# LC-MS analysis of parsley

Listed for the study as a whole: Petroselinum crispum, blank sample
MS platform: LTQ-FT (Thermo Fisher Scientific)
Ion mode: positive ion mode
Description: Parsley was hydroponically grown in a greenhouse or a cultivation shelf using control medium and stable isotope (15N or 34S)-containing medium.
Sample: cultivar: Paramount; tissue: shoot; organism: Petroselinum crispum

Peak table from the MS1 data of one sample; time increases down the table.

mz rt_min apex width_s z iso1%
691.0798 95.70 4.3e4 26 - -
552.8666 95.70 4.3e4 16 - -
583.4148 95.73 1.1e5 27 1 40
601.4254 95.73 9.0e4 31 1 44
565.4041 95.77 4.2e4 27 1 51
614.3034 95.84 5.5e4 33 - -
614.3140 95.94 4.6e4 12 - -
614.3295 95.98 4.2e4 19 - -
614.3372 96.05 4.0e4 12 - -
614.3190 96.08 4.8e4 14 - -
552.8910 96.08 4.8e4 19 - -
691.1155 96.08 4.2e4 16 - -
552.8979 96.11 3.9e4 18 - -
535.1731 96.15 3.7e4 16 1 32
552.8858 96.15 3.7e4 8 - -
691.0918 96.18 3.8e4 21 - -
614.2896 96.25 4.8e4 19 - -
552.8630 96.25 4.1e4 19 - -
614.2998 96.29 4.7e4 29 - -
691.0825 96.29 3.9e4 21 - -
719.3772 96.35 1.1e5 31 1 42
796.5215 96.35 4.2e4 23 1 49
817.4509 96.42 4.4e4 21 - -
703.4031 96.42 4.2e4 35 1 48
327.2714 96.49 7.1e4 54 - -
614.3190 96.67 5.1e4 23 - -
552.8887 96.67 4.3e4 26 - -
691.1055 96.67 4.3e4 21 - -
864.5268 96.70 5.8e4 17 1 52
885.4558 96.70 3.8e4 17 1 43
847.5004 96.70 3.8e4 17 1 53
839.4709 96.89 6.2e4 26 1 49
818.5417 96.92 8.6e4 22 1 52
731.3767 96.92 5.6e4 17 1 44
710.4479 96.92 5.4e4 22 1 43
693.4210 96.92 3.8e4 15 1 42
614.2890 97.00 4.8e4 32 - -
691.0722 97.00 4.2e4 37 - -
552.8621 97.00 4.2e4 23 - -
614.3005 97.07 5.2e4 34 - -
473.3627 97.14 1.1e5 23 1 30
1066.2375 97.17 1.1e5 32 3 169
864.5267 97.28 1.4e5 22 1 55
847.5002 97.28 6.2e4 22 1 52
614.3261 97.28 5.3e4 13 - -
552.8968 97.28 4.9e4 11 - -
886.4592 97.31 4.6e4 20 - -
552.8864 97.35 3.9e4 7 - -
691.1027 97.35 3.8e4 9 - -
940.5796 97.39 3.9e4 22 1 69
614.3074 97.43 4.1e4 17 - -
552.8821 97.46 4.0e4 9 - -
691.0964 97.46 3.7e4 13 - -
614.3149 97.50 5.4e4 15 - -
797.5048 97.53 3.7e4 30 1 50
614.2852 97.60 4.5e4 16 - -
691.0694 97.60 3.8e4 18 - -
327.2714 97.63 8.1e4 91 - -
614.2965 97.67 5.0e4 10 - -
552.8681 97.67 4.4e4 23 - -
403.2327 97.67 4.2e4 19 1 33
691.0832 97.67 4.2e4 27 - -
618.4287 97.70 4.0e4 17 - -
614.2750 97.74 4.4e4 10 - -
691.0586 97.74 3.6e4 19 - -
796.5214 97.84 1.4e5 49 1 44
803.3855 97.88 1.2e5 21 1 46
817.4506 97.88 1.1e5 51 1 44
885.4556 97.88 9.4e4 21 1 50
614.3024 97.88 4.5e4 10 - -
801.4768 97.91 5.7e4 49 - -
864.5265 97.95 1.1e5 21 1 56
753.4771 97.95 4.3e4 27 - -
614.3156 97.98 5.3e4 37 - -
691.1019 97.98 4.1e4 23 - -
552.8851 98.02 4.5e4 23 - -
614.3280 98.05 4.1e4 8 - -
625.2660 98.12 4.6e4 19 1 29
552.8749 98.12 4.0e4 19 - -
552.8881 98.22 4.2e4 10 - -
409.2738 98.26 7.8e4 27 1 30
691.0740 98.29 3.8e4 19 - -
709.4506 98.36 5.8e4 20 1 40
600.4184 98.39 1.0e5 22 1 39
614.2924 98.39 5.8e4 37 - -
691.0781 98.39 4.8e4 30 - -
527.1835 98.43 7.0e4 18 1 33
489.2274 98.43 7.0e4 16 1 34
691.0885 98.43 3.9e4 33 - -
552.8779 98.49 4.1e4 16 - -
665.4245 98.70 6.8e4 26 - -
644.4951 98.70 4.1e4 22 1 34
721.3931 98.84 5.8e4 47 - -
700.4638 98.87 1.0e5 43 1 42
616.4151 98.87 5.5e4 32 - -
614.3179 98.90 5.0e4 14 - -
794.5062 98.93 7.3e4 26 1 49
614.3050 99.00 6.2e4 27 - -
502.6170 99.00 3.9e4 45 - -
943.5191 99.03 1.3e5 27 1 52
621.3982 99.03 6.9e4 25 1 34
938.5188 99.03 5.6e4 25 1 48
614.2962 99.07 6.6e4 21 - -
552.8704 99.07 5.6e4 19 - -
691.0798 99.07 5.1e4 17 - -
502.6104 99.07 3.9e4 21 - -
599.3930 99.10 6.4e4 61 - -
691.0886 99.10 5.2e4 29 - -
841.4881 99.10 4.0e4 23 1 42
820.5584 99.17 8.3e4 25 1 51
655.3977 99.17 4.9e4 45 - -
601.4166 99.20 9.4e4 57 1 13
633.4157 99.22 9.6e4 39 1 42
671.3715 99.22 6.2e4 37 1 43
656.3798 99.22 5.7e4 65 - -
639.4027 99.26 9.1e4 61 1 51
552.8789 99.29 4.9e4 19 - -
691.1042 99.29 4.8e4 29 - -
655.3764 99.39 1.4e5 59 - -
282.2792 99.39 4.3e4 23 - -
577.3720 99.45 6.1e4 26 1 35
587.2412 99.62 3.7e4 20 1 42
815.4352 99.68 1.4e5 20 1 49
961.4988 99.68 6.1e4 29 1 37
691.1133 99.68 5.3e4 29 - -
938.5188 99.68 4.6e4 24 1 50
777.4792 99.68 4.4e4 18 1 36
799.4617 99.72 5.0e4 20 1 50
502.6338 99.72 3.8e4 24 - -
691.1232 99.81 4.9e4 24 - -
533.3455 99.88 5.2e4 26 1 35
691.1265 100.01 3.7e4 8 - -
552.8777 100.08 5.8e4 11 - -
282.2792 100.08 5.1e4 44 1 23
502.6176 100.08 4.0e4 26 - -
970.6116 100.13 6.8e4 29 1 66
489.3191 100.13 4.1e4 15 1 48
991.5417 100.13 4.0e4 24 1 54
717.5248 100.16 8.1e4 87 - -
614.3108 100.19 6.8e4 15 - -
614.3436 100.26 7.9e4 18 - -
789.8626 100.26 3.7e4 18 - -
691.1287 100.29 6.2e4 12 - -
720.5051 100.32 7.5e4 14 1 33
552.9077 100.32 7.1e4 12 - -
502.6448 100.32 4.7e4 14 - -
619.4302 100.35 1.2e5 16 1 21
855.5460 100.35 4.7e4 32 - -
339.1591 100.35 4.3e4 12 - -
1382.1697 100.35 3.9e4 68 - -
662.4396 100.39 9.5e4 36 1 41
614.3177 100.39 9.4e4 51 - -
552.8862 100.39 8.3e4 33 - -
691.1044 100.39 7.6e4 18 3 62
601.4231 100.39 7.6e4 28 1 27
731.4350 100.39 7.1e4 20 1 36
502.6250 100.39 5.9e4 22 - -
789.8312 100.39 4.5e4 28 - -
614.3263 100.42 8.7e4 43 - -
552.8960 100.42 7.9e4 51 - -
888.5488 100.42 5.8e4 10 1 41
718.5281 100.42 4.3e4 116 1 35
909.4779 100.42 4.2e4 8 1 52
799.4613 100.45 1.0e5 10 1 37
671.3717 100.45 6.2e4 28 1 41
502.6255 100.48 4.9e4 10 - -
818.5422 100.52 1.3e5 16 1 49
839.4722 100.52 6.6e4 18 1 52
614.3380 100.55 6.5e4 14 - -
552.9032 100.55 5.4e4 22 - -
655.3974 100.58 5.1e4 29 - -
789.8448 100.58 4.1e4 20 - -
1382.1892 100.58 4.0e4 12 - -
651.1561 100.62 1.1e5 114 - -
502.6338 100.62 5.1e4 26 - -
581.4206 100.62 5.0e4 20 1 45
742.4892 100.62 4.5e4 10 - -
502.6395 100.62 3.9e4 12 - -
691.1149 100.65 7.3e4 55 - -
738.4799 100.68 1.2e5 17 1 44
759.4093 100.68 7.4e4 15 1 48
421.2012 100.68 5.1e4 14 - -
635.4136 100.72 3.9e4 25 1 37
552.8675 100.75 4.0e4 15 - -
614.2936 100.75 4.0e4 11 - -
407.2793 100.78 1.3e5 13 1 23
424.3060 100.78 4.7e4 13 - -
445.2352 100.81 1.0e5 13 1 26
502.6274 100.81 3.9e4 15 - -
591.3873 100.87 7.1e4 17 1 24
639.2820 100.87 4.2e4 11 1 42
570.4580 100.87 3.8e4 19 1 41
614.3311 100.94 6.8e4 15 - -
552.8994 100.94 5.7e4 13 - -
635.4314 100.94 3.6e4 14 1 56
913.7127 100.97 6.3e4 14 1 64
633.4158 100.97 4.4e4 16 1 31
584.4185 101.00 7.5e4 16 - -
552.8731 101.00 6.4e4 14 - -
691.0837 101.00 6.0e4 14 - -
614.3010 101.04 7.5e4 12 - -
526.4319 101.04 5.2e4 21 - -
968.5956 101.04 4.4e4 20 - -
655.2768 101.04 4.1e4 10 - -
789.8066 101.04 3.8e4 12 - -
1382.1225 101.04 3.7e4 8 - -
614.2914 101.10 6.1e4 12 - -
502.6094 101.10 4.5e4 18 - -
592.5488 101.17 1.0e5 13 1 37
716.4378 101.17 5.9e4 157 - -
280.2634 101.17 4.4e4 11 - -
815.4357 101.26 1.3e5 11 1 48
799.4612 101.26 4.5e4 11 1 50
502.6283 101.30 5.1e4 14 - -
614.3183 101.32 9.7e4 28 - -
691.1077 101.32 8.0e4 26 - -
789.8331 101.32 5.5e4 18 - -
785.4821 101.32 4.9e4 13 1 41
443.2195 101.35 6.7e4 15 1 22
375.2684 101.38 1.3e5 11 1 27
705.5643 101.38 1.2e5 11 1 50
618.4101 101.38 5.9e4 21 1 29
1382.1710 101.38 4.3e4 11 - -
552.8698 101.41 9.1e4 18 - -
600.4121 101.41 8.4e4 13 1 29
851.6355 101.41 6.1e4 85 1 63
913.7123 101.44 1.1e5 15 1 55
614.3290 101.44 9.3e4 15 - -
643.5883 101.44 8.0e4 21 1 51
639.5571 101.44 7.7e4 27 1 39
691.1175 101.44 7.6e4 19 - -
502.6349 101.44 5.0e4 19 - -
633.4161 101.44 4.8e4 17 1 28
640.5697 101.44 4.4e4 19 1 64
789.8429 101.44 4.4e4 17 - -
1286.1707 101.48 8.3e4 17 1 80
609.2714 101.48 4.9e4 14 1 47
951.8429 101.48 4.6e4 27 1 67
833.6244 101.48 4.2e4 122 1 61
502.6070 101.48 3.7e4 14 - -
336.3262 101.54 8.5e4 16 1 30
552.8759 101.57 6.7e4 22 - -
789.8090 101.57 4.8e4 23 - -
583.4152 101.60 1.3e5 25 - -
502.6192 101.60 4.7e4 10 - -
547.3612 101.64 8.2e4 52 - -
580.3276 101.64 6.0e4 12 1 40
601.2569 101.64 4.0e4 10 - -
393.2790 101.67 7.0e4 12 1 22
824.5532 101.67 5.4e4 20 1 54
1088.6389 101.74 8.7e4 18 1 53
796.5219 101.74 5.5e4 14 1 58
890.5637 101.81 1.3e5 12 1 48
783.2795 101.81 5.8e4 10 1 49
911.4942 101.81 5.7e4 12 1 54
482.4054 101.81 4.4e4 20 1 26
595.2555 101.81 4.1e4 12 1 32
503.3349 101.84 8.2e4 30 1 31
762.3496 101.84 3.9e4 10 1 53
502.6381 101.84 3.7e4 16 - -
765.4348 101.88 1.2e5 24 1 39
727.4791 101.88 7.2e4 14 1 61
700.4429 101.91 4.1e4 109 - -
614.3154 101.94 8.9e4 34 - -
691.1005 101.94 6.4e4 12 - -
801.4565 101.97 1.2e5 15 1 38
614.3453 101.97 6.1e4 14 - -
502.6262 102.00 5.0e4 16 - -
778.4808 102.04 3.7e4 16 1 36
783.4666 102.07 7.9e4 16 1 46
552.8865 102.07 7.3e4 36 - -
599.4311 102.07 6.2e4 18 1 44
581.4207 102.07 4.8e4 12 1 40
820.5582 102.10 6.9e4 22 1 48
555.3111 102.10 4.0e4 14 1 36
614.3383 102.14 6.1e4 12 - -
552.9055 102.14 5.9e4 30 - -
789.8424 102.23 3.9e4 23 - -
614.3256 102.27 7.5e4 22 - -
552.8948 102.27 7.1e4 16 - -
691.1125 102.27 6.9e4 20 - -
745.4893 102.27 4.1e4 8 - -
887.4724 102.30 1.2e5 24 1 47
849.5167 102.30 5.6e4 32 1 69
751.5309 102.30 5.1e4 17 1 68
502.6296 102.30 4.7e4 32 - -
601.4278 102.33 7.1e4 32 - -
591.2513 102.33 6.9e4 13 1 32
822.5373 102.36 6.5e4 19 1 36
614.3063 102.42 8.1e4 35 - -
552.8780 102.42 7.0e4 15 - -
502.6175 102.42 4.7e4 15 - -
418.2868 102.45 5.4e4 15 1 27
728.4953 102.48 9.9e4 20 1 39
552.8675 102.48 6.6e4 8 - -
1213.5070 102.48 4.9e4 10 1 72
502.6076 102.48 3.8e4 10 - -
970.6123 102.51 5.4e4 22 1 70
749.4240 102.51 4.1e4 20 1 35
783.4668 102.58 4.3e4 13 1 36
799.4408 102.61 8.4e4 13 1 47
593.2765 102.61 7.7e4 13 1 38
761.4843 102.61 7.0e4 13 1 59
459.3836 102.64 8.5e4 15 1 32
352.3213 102.64 5.0e4 17 1 27
851.6358 102.64 4.1e4 46 - -
614.3132 102.70 7.6e4 16 - -
602.4349 102.70 4.9e4 11 1 53
502.6233 102.70 4.7e4 16 - -
664.6064 102.70 3.9e4 20 - -
536.3738 102.76 6.4e4 12 1 29
379.2267 102.76 4.6e4 12 - -
379.1881 102.76 4.0e4 10 - -
789.8193 102.76 3.9e4 22 - -
522.3581 102.79 1.0e5 12 1 33
1003.6080 102.79 8.3e4 9 1 57
667.6074 102.79 5.9e4 83 - -
502.6083 102.82 4.7e4 22 - -
552.8544 102.82 3.6e4 16 - -
593.2669 102.84 1.2e5 11 1 43
552.8613 102.84 6.3e4 13 - -
577.2931 102.84 4.3e4 11 1 34
614.2958 102.87 7.6e4 35 - -
691.0802 102.87 6.8e4 22 - -
789.8005 102.87 4.3e4 7 - -
735.5356 102.91 3.8e4 119 1 64
920.5538 102.94 1.1e5 22 1 53
691.0956 102.94 6.7e4 26 - -
485.2689 102.97 1.1e5 12 1 33
552.8926 103.00 7.1e4 10 - -
614.3207 103.04 7.7e4 21 - -
941.4827 103.04 6.7e4 21 1 51
691.1150 103.04 6.3e4 19 - -
552.9021 103.04 4.8e4 6 - -
825.5356 103.04 4.4e4 27 - -
602.4346 103.10 4.3e4 11 - -
561.3771 103.19 3.8e4 17 1 37
623.2509 103.22 4.1e4 9 1 48
639.3825 103.25 4.5e4 18 1 45
1271.7932 103.29 1.3e5 13 1 94
552.8780 103.29 1.1e5 20 - -
517.3478 103.29 3.8e4 11 - -
614.3084 103.32 1.2e5 11 - -
691.0971 103.32 1.0e5 22 - -
502.6162 103.32 7.4e4 17 - -
789.8185 103.32 6.1e4 20 - -
615.3863 103.32 5.1e4 54 - -
746.5227 103.35 1.3e5 17 1 55
767.4518 103.35 8.7e4 17 1 43
617.3854 103.35 4.3e4 18 - -
517.3502 103.35 4.1e4 15 - -
751.4781 103.38 4.6e4 13 1 36
552.8534 103.41 7.2e4 12 - -
614.2848 103.44 1.0e5 14 - -
502.5989 103.44 4.7e4 9 - -
780.5278 103.47 8.9e4 26 1 46
801.4572 103.47 6.9e4 28 1 55
785.4830 103.47 4.2e4 10 1 44
614.3207 103.50 1.1e5 7 - -
552.8900 103.50 9.1e4 18 - -
631.4007 103.50 8.9e4 58 1 55
502.6278 103.50 6.2e4 12 - -
789.8346 103.50 5.1e4 9 - -
119.8845 103.50 5.0e4 7 - -
704.4172 103.50 4.5e4 45 1 51
967.4196 103.53 1.0e5 110 - -
552.8840 103.53 9.8e4 34 - -
1120.6134 103.53 8.9e4 68 - -
581.3999 103.53 8.7e4 21 - -
1124.1138 103.53 8.1e4 72 - -
1122.3609 103.53 6.7e4 72 - -
563.8344 103.53 6.2e4 75 - -
425.3018 103.53 3.9e4 12 - -
645.4163 103.55 1.4e5 43 1 43
691.0941 103.55 1.3e5 13 - -
843.0972 103.55 1.1e5 95 - -
502.6152 103.55 9.8e4 8 - -
394.9165 103.55 7.1e4 10 - -
368.5881 103.55 5.3e4 17 - -
518.0907 103.55 5.2e4 73 - -
425.2940 103.55 4.9e4 37 - -
560.7592 103.55 3.8e4 75 - -
583.4003 103.58 3.9e4 24 - -
841.1263 103.58 3.9e4 72 - -
964.8257 103.60 1.3e5 97 - -
562.9522 103.60 1.3e5 71 - -
517.7180 103.60 1.3e5 75 - -
750.2046 103.60 1.2e5 69 - -
962.2455 103.60 1.2e5 75 - -
519.2120 103.60 1.2e5 71 1 26
502.6050 103.60 1.1e5 11 - -
516.9742 103.60 1.0e5 73 - -
614.7402 103.60 1.0e5 99 - -
789.8033 103.60 9.4e4 26 - -
677.0216 103.60 8.9e4 65 - -
562.0730 103.60 8.9e4 97 - -
747.0895 103.60 8.8e4 68 - -
673.2218 103.60 8.7e4 66 - -
748.6438 103.60 8.5e4 69 - -
612.6469 103.60 8.3e4 73 - -
